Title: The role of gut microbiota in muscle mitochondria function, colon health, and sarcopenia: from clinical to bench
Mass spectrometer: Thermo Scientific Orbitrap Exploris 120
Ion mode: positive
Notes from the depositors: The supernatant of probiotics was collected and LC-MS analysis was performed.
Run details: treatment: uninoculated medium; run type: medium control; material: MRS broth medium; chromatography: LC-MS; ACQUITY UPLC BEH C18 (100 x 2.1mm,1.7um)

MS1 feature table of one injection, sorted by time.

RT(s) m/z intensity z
203 314.1 5.6e5 -
203 320.2 3.0e6 -
203 865.4 2.4e6 -
203 175.1 1.1e6 -
203 316.2 9.8e5 -
203 142.1 8.0e5 -
204 307.0 2.4e6 -
204 247.0 1.5e6 -
204 413.0 8.2e5 -
205 256.0 7.6e6 -
205 602.1 3.3e6 -
205 285.0 1.7e6 -
205 389.0 1.6e6 -
205 362.0 9.4e5 -
205 444.0 9.0e5 -
205 471.0 6.3e5 -
205 322.0 8.6e6 -
205 573.1 7.8e6 -
205 790.0 7.5e6 1
205 491.1 7.4e6 -
205 655.1 6.2e6 -
205 486.0 5.9e6 1
205 409.1 5.7e6 -
205 404.0 5.6e6 -
205 737.1 4.8e6 -
205 819.1 3.1e6 -
205 638.0 2.6e6 -
205 802.0 2.0e6 -
205 734.5 1.6e6 -
205 693.5 1.6e6 -
205 502.0 1.4e6 -
205 565.5 1.1e6 -
205 652.5 1.1e6 -
205 667.0 1.1e6 -
205 449.0 8.1e5 -
205 790.5 7.9e5 -
205 913.0 7.2e5 -
205 659.4 5.9e5 -
206 732.0 8.0e6 1
206 814.0 5.6e6 1
